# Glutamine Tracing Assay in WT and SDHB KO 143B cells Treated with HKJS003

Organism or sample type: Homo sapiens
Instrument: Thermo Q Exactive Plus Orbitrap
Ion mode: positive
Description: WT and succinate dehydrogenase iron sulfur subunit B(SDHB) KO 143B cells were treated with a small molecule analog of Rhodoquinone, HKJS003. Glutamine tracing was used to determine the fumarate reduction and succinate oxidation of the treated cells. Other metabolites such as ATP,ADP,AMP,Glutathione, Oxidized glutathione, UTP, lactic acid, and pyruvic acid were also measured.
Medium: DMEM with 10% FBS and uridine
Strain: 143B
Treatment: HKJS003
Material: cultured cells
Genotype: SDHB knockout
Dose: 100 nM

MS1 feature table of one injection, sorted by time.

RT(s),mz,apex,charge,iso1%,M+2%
267,685.204,3.3e4,-,-,-
267,481.212,2.9e4,-,-,-
267,87.056,2.9e4,-,-,-
268,258.074,4.3e5,-,-,-
268,102.092,2.2e5,-,-,-
268,372.243,1.3e5,-,-,-
268,463.209,1.3e5,-,-,-
268,220.074,7.7e4,-,-,-
268,156.102,6.5e4,-,-,-
268,284.331,4.7e4,-,-,-
268,213.160,4.6e4,-,-,-
268,97.040,4.0e4,-,-,-
268,134.081,3.2e4,-,-,-
268,102.055,3.2e4,-,-,-
268,815.698,2.8e4,-,-,-
268,156.113,2.6e4,-,-,-
270,221.116,3.3e5,-,-,-
270,124.076,1.1e5,-,-,-
270,160.097,1.0e5,-,-,-
270,116.035,9.8e4,-,-,-
270,323.095,6.6e4,-,-,-
270,245.118,5.8e4,-,-,-
270,118.090,4.5e4,-,-,-
270,232.170,4.3e4,-,-,-
270,397.178,4.1e4,-,-,-
270,155.082,3.4e4,-,-,-
271,264.082,3.8e5,-,-,-
271,324.092,2.3e5,-,-,-
271,469.197,1.6e5,1,23,-
271,447.214,1.5e5,1,24,-
271,143.154,1.1e5,-,-,-
271,492.272,1.1e5,-,-,-
271,346.074,9.4e4,-,-,-
271,369.150,9.0e4,-,-,-
271,72.045,6.0e4,-,-,-
271,446.218,4.3e4,-,-,-
271,200.237,4.3e4,-,-,-
271,215.158,4.1e4,-,-,-
271,305.125,4.0e4,-,-,-
271,784.584,3.3e4,-,-,-
271,209.154,3.1e4,-,-,-
271,75.094,2.7e4,-,-,-
271,502.374,2.7e4,-,-,-
273,83.061,5.6e5,-,-,-
273,90.056,5.5e5,-,-,-
273,461.211,5.0e5,1,21,-
273,193.097,3.2e5,-,-,-
273,483.193,2.7e5,1,24,-
273,246.114,2.7e5,-,-,-
273,209.103,2.1e5,-,-,-
273,174.113,1.1e5,-,-,-
273,98.024,9.5e4,-,-,-
273,424.051,5.3e4,-,-,-
273,391.072,5.1e4,-,-,-
273,286.064,5.0e4,-,-,-
273,499.167,4.9e4,-,-,-
273,521.149,2.9e4,-,-,-
273,395.356,2.9e4,-,-,-
274,137.059,2.5e5,-,-,-
274,91.055,8.2e4,-,-,-
274,140.050,8.1e4,-,-,-
274,220.162,7.0e4,-,-,-
274,453.188,6.5e4,-,-,-
274,142.086,6.5e4,-,-,-
274,176.038,6.3e4,-,-,-
274,144.175,5.5e4,-,-,-
274,298.096,5.1e4,-,-,-
274,377.326,5.1e4,-,-,-
274,220.077,4.8e4,-,-,-
274,259.077,4.8e4,-,-,-
274,217.119,4.3e4,-,-,-
274,373.247,4.2e4,-,-,-
274,243.097,3.8e4,-,-,-
274,171.153,3.6e4,-,-,-
275,139.053,2.2e5,-,-,-
275,202.217,6.7e4,-,-,-
275,220.070,5.8e4,-,-,-
275,265.176,5.4e4,-,-,-
275,556.442,5.2e4,-,-,-
275,571.461,4.8e4,-,-,-
275,139.018,4.4e4,-,-,-
275,150.092,4.0e4,-,-,-
275,83.049,3.6e4,-,-,-
275,590.274,3.5e4,-,-,-
275,245.149,3.3e4,-,-,-
275,163.075,2.8e4,-,-,-
277,90.056,4.5e5,-,-,-
277,375.098,2.0e5,-,-,-
277,126.066,1.4e5,-,-,-
277,242.113,1.0e5,-,-,-
277,290.124,7.8e4,-,-,-
277,160.043,7.8e4,-,-,-
277,280.056,7.7e4,-,-,-
277,178.053,7.1e4,-,-,-
277,283.114,6.0e4,-,-,-
277,165.114,5.1e4,-,-,-
277,152.057,4.9e4,-,-,-
277,527.435,4.5e4,-,-,-
277,213.149,3.8e4,-,-,-
277,133.064,3.6e4,-,-,-
277,515.413,3.1e4,-,-,-
277,123.081,2.6e4,-,-,-
278,115.087,2.7e5,-,-,-
278,180.077,1.4e5,-,-,-
278,505.175,1.2e5,-,-,-
278,166.072,1.0e5,-,-,-
278,146.118,9.4e4,-,-,-
278,220.143,8.2e4,-,-,-
278,98.023,7.6e4,-,-,-
278,182.106,4.7e4,-,-,-
278,85.077,4.4e4,-,-,-
278,186.004,4.0e4,-,-,-
278,141.139,3.8e4,-,-,-
278,219.077,3.5e4,-,-,-
278,768.589,3.2e4,-,-,-
280,118.065,2.9e5,-,-,-
280,475.170,6.7e4,-,-,-
280,174.149,4.9e4,-,-,-
280,109.076,4.7e4,-,-,-
280,124.041,4.6e4,-,-,-
280,96.056,4.5e4,-,-,-
280,136.112,3.8e4,-,-,-
281,114.062,3.5e5,-,-,-
281,354.120,2.6e5,-,-,-
281,355.159,1.6e5,-,-,-
281,138.066,1.5e5,-,-,-
281,114.061,1.2e5,-,-,-
281,114.074,8.6e4,-,-,-
281,370.154,7.3e4,-,-,-
281,125.038,5.2e4,-,-,-
281,115.073,4.8e4,-,-,-
281,129.066,3.6e4,-,-,-
283,175.087,2.6e5,-,-,-
283,91.055,1.5e5,-,-,-
283,366.152,8.1e4,-,-,-
283,177.075,6.1e4,-,-,-
283,336.311,5.5e4,-,-,-
283,186.222,4.1e4,-,-,-
283,185.129,4.0e4,-,-,-
283,125.082,4.0e4,-,-,-
283,210.112,3.4e4,-,-,-
284,171.076,5.0e5,1,17,-
284,149.060,2.3e5,-,-,-
284,333.177,2.0e5,-,-,-
284,152.022,1.8e5,-,-,-
284,156.981,1.3e5,-,-,-
284,192.102,5.0e4,-,-,-
285,325.154,1.7e5,-,-,-
285,309.127,1.2e5,-,-,-
285,122.087,9.0e4,-,-,-
285,105.045,8.0e4,-,-,-
285,132.066,6.3e4,-,-,-
285,397.081,4.6e4,-,-,-
287,137.046,5.2e5,-,-,-
287,291.049,9.5e4,-,-,-
287,393.206,9.0e4,-,-,-
287,365.207,4.2e4,-,-,-
288,114.063,4.2e5,-,-,-
288,215.139,2.4e5,-,-,-
288,275.075,1.9e5,-,-,-
288,221.149,1.0e5,-,-,-
288,114.105,7.1e4,-,-,-
288,114.077,6.2e4,-,-,-
288,424.363,5.4e4,-,-,-
290,146.165,5.0e5,-,-,-
290,237.087,3.3e5,-,-,-
290,166.155,1.8e5,-,-,-
290,120.123,1.3e5,-,-,-
290,226.082,1.2e5,-,-,-
290,114.055,9.0e4,-,-,-
290,383.218,8.6e4,-,-,-
290,172.097,7.1e4,-,-,-
290,166.112,6.9e4,-,-,-
290,345.087,6.8e4,-,-,-
291,89.055,3.7e5,-,-,-
291,786.601,3.1e5,-,-,-
291,166.108,3.0e5,-,-,-
291,120.095,2.1e5,-,-,-
291,105.070,1.7e5,-,-,-
291,718.574,1.5e5,-,-,-
291,77.039,1.4e5,-,-,-
291,93.070,1.4e5,-,-,-
291,732.553,1.4e5,-,-,-
291,304.059,1.3e5,-,-,-
291,261.121,1.3e5,-,-,-
291,772.621,1.2e5,-,-,-
291,160.079,1.1e5,-,-,-
291,762.592,9.9e4,-,-,-
291,189.123,9.6e4,-,-,-
291,404.218,9.4e4,-,-,-
291,768.588,8.3e4,-,-,-
291,106.066,6.1e4,-,-,-
293,100.113,4.4e5,-,-,-
293,72.081,4.1e5,-,-,-
293,178.087,3.3e5,-,-,-
293,196.111,2.3e5,-,-,-
293,172.076,1.5e5,-,-,-
293,104.062,1.2e5,-,-,-
293,255.145,1.1e5,-,-,-
293,758.570,1.1e5,1,55,-
293,136.022,1.0e5,-,-,-
293,455.123,9.2e4,-,-,-
293,171.116,8.4e4,-,-,-
293,277.199,8.0e4,-,-,-
293,186.124,7.4e4,-,-,-
293,744.590,7.4e4,-,-,-
293,105.074,5.7e4,-,-,-
293,276.127,5.4e4,-,-,-
293,468.390,5.4e4,-,-,-
294,760.585,5.4e5,-,-,-
294,102.047,2.7e5,-,-,-
294,449.010,2.0e5,-,-,-
294,194.085,2.0e5,-,-,-
294,119.073,2.0e5,-,-,-
294,387.085,1.9e5,-,-,-
294,161.108,1.9e5,-,-,-
294,113.035,1.5e5,-,-,-
294,703.575,1.3e5,-,-,-
294,409.067,1.2e5,-,-,-
294,531.408,1.1e5,-,-,-
294,132.081,1.1e5,-,-,-
294,227.139,8.0e4,-,-,-
294,275.103,7.9e4,-,-,-
294,140.082,7.2e4,-,-,-
294,112.076,7.2e4,-,-,-
294,150.055,6.9e4,-,-,-
294,720.589,6.0e4,-,-,-
295,267.059,4.5e5,-,-,-
295,350.121,3.2e5,-,-,-
295,148.076,2.7e5,-,-,-
295,318.300,1.4e5,-,-,-
295,478.147,1.3e5,-,-,-
295,788.613,1.3e5,-,-,-
295,211.054,1.1e5,-,-,-
295,552.165,1.1e5,-,-,-
295,159.113,7.5e4,-,-,-
295,400.244,7.2e4,-,-,-
295,548.297,6.8e4,-,-,-
295,124.041,5.6e4,-,-,-
295,388.254,5.6e4,-,-,-
297,241.155,5.1e5,1,16,-
297,188.068,3.3e5,-,-,-
297,328.139,3.0e5,-,-,-
297,166.104,1.9e5,-,-,-
297,244.064,1.8e5,-,-,-
297,747.609,1.5e5,1,40,-
297,120.063,1.1e5,-,-,-
297,226.024,1.0e5,-,-,-
297,198.007,1.0e5,-,-,-
297,219.033,6.5e4,-,-,-
297,295.158,5.5e4,-,-,-
298,158.118,6.0e5,1,11,-
298,214.091,4.1e5,-,-,-
298,454.120,3.3e5,-,-,-
298,120.072,2.5e5,-,-,-
298,761.588,2.3e5,-,-,-
298,166.070,1.6e5,-,-,-
298,276.144,1.3e5,-,-,-
298,214.065,1.1e5,-,-,-
298,77.039,1.0e5,-,-,-
298,298.115,1.0e5,-,-,-
298,252.049,9.0e4,-,-,-
298,92.058,8.3e4,-,-,-
298,774.636,7.7e4,-,-,-
298,344.228,7.5e4,-,-,-
298,140.107,4.6e4,-,-,-
300,113.108,5.3e5,-,-,-
300,229.155,2.8e5,-,-,-
300,141.114,1.8e5,-,-,-
300,144.066,8.3e4,-,-,-
300,313.321,7.7e4,-,-,-
300,155.154,7.6e4,-,-,-
300,270.109,6.4e4,-,-,-
300,208.064,5.2e4,-,-,-
300,263.133,4.3e4,-,-,-
300,106.087,4.0e4,-,-,-
301,397.111,1.0e5,-,-,-
301,138.092,4.6e4,-,-,-
301,264.125,4.3e4,-,-,-
301,132.066,3.6e4,-,-,-
303,294.155,5.0e5,-,-,-
303,113.048,4.8e5,-,-,-
303,476.102,7.6e4,-,-,-
303,289.041,7.1e4,-,-,-
303,421.138,6.1e4,-,-,-
303,183.078,5.8e4,-,-,-
303,380.337,4.0e4,-,-,-
303,174.113,4.0e4,-,-,-
303,188.111,2.9e4,-,-,-
304,146.165,5.4e5,-,-,-
304,129.102,4.9e5,-,-,-
304,132.102,4.8e5,-,-,-
304,316.137,2.2e5,-,-,-
304,183.088,9.5e4,-,-,-
304,300.202,4.2e4,-,-,-
304,515.413,3.9e4,-,-,-
304,295.028,3.5e4,-,-,-
306,131.086,6.3e4,-,-,-
306,186.149,2.9e4,-,-,-
306,412.189,2.9e4,-,-,-
307,189.073,1.0e5,-,-,-
307,250.043,7.0e4,-,-,-
307,708.511,3.2e4,-,-,-
307,198.017,2.6e4,-,-,-
308,133.099,1.4e5,-,-,-
308,118.082,5.9e4,-,-,-
308,702.536,4.0e4,-,-,-
308,101.116,3.9e4,-,-,-
308,117.139,3.7e4,-,-,-
308,137.071,3.5e4,-,-,-
308,74.099,3.3e4,-,-,-
308,284.331,3.2e4,-,-,-
308,140.068,3.2e4,-,-,-
308,206.040,3.2e4,-,-,-
308,377.229,3.0e4,-,-,-
310,128.954,2.6e5,-,-,-
310,250.080,2.4e5,-,-,-
310,200.176,2.2e5,-,-,-
310,455.189,8.2e4,-,-,-
310,428.276,7.0e4,-,-,-
310,122.097,5.4e4,-,-,-
310,405.200,4.2e4,-,-,-
310,121.040,3.8e4,-,-,-
310,141.051,3.1e4,-,-,-
310,610.185,3.1e4,-,-,-
310,212.033,2.8e4,-,-,-
311,139.040,2.1e5,-,-,-
311,251.077,1.2e5,-,-,-
311,144.928,8.1e4,-,-,-
311,266.054,5.7e4,-,-,-
311,267.051,2.8e4,-,-,-
313,140.037,1.4e5,-,-,-
313,229.095,1.1e5,-,-,-
314,90.092,4.6e5,-,-,-
314,456.185,9.1e4,-,-,-
314,216.058,9.0e4,-,-,-
314,159.028,6.7e4,-,-,-
314,161.022,6.0e4,-,-,-
314,118.082,6.0e4,-,-,-
314,130.154,4.6e4,-,-,-
314,263.168,3.3e4,-,-,-
314,162.019,3.3e4,-,-,-
314,286.090,3.3e4,-,-,-
314,126.055,3.2e4,-,-,-
314,209.154,3.1e4,-,-,-
314,351.330,3.0e4,-,-,-
316,114.066,5.9e5,-,-,-
316,87.100,5.7e5,-,-,-
316,72.081,3.7e5,-,-,-
316,192.090,1.9e5,-,-,-
316,232.095,5.2e4,-,-,-
316,156.102,4.2e4,-,-,-
316,103.087,3.0e4,-,-,-
316,227.164,2.8e4,-,-,-
317,210.114,5.7e5,-,-,-
317,203.103,1.4e5,-,-,-
317,284.197,6.6e4,-,-,-
317,253.056,5.6e4,-,-,-
317,684.203,5.0e4,-,-,-
317,209.069,4.3e4,-,-,-
317,215.158,4.1e4,-,-,-
317,476.307,3.0e4,-,-,-
317,164.107,3.0e4,-,-,-
317,395.356,2.7e4,-,-,-
318,148.097,3.2e5,-,-,-
318,262.165,2.5e5,-,-,-
318,732.554,9.3e4,-,-,-
318,168.978,8.6e4,-,-,-
318,186.076,7.3e4,-,-,-
318,120.045,5.7e4,-,-,-
318,109.102,5.5e4,-,-,-
318,130.164,5.0e4,-,-,-
320,94.066,2.5e5,-,-,-
320,190.108,1.9e5,-,-,-
320,136.076,1.7e5,-,-,-
320,146.060,9.9e4,-,-,-
320,231.074,9.9e4,-,-,-
320,703.575,8.8e4,-,-,-
320,105.045,8.6e4,-,-,-
320,129.066,5.3e4,-,-,-
320,174.076,4.6e4,-,-,-
320,171.153,3.9e4,-,-,-
321,176.066,6.0e5,1,9,-
321,192.066,4.5e5,1,11,-
321,210.079,1.4e5,-,-,-
321,253.156,1.2e5,-,-,-
321,132.083,1.2e5,-,-,-
321,475.321,1.1e5,-,-,-
321,357.147,9.6e4,-,-,-
321,127.123,9.3e4,-,-,-
321,258.108,6.7e4,-,-,-
321,133.093,6.7e4,-,-,-
321,171.138,6.0e4,-,-,-
321,155.118,5.2e4,-,-,-
321,236.149,4.8e4,-,-,-
321,131.156,3.5e4,-,-,-
321,748.615,3.5e4,-,-,-
321,159.100,2.9e4,-,-,-
323,124.087,6.0e5,1,11,-
323,132.096,4.3e5,-,-,-
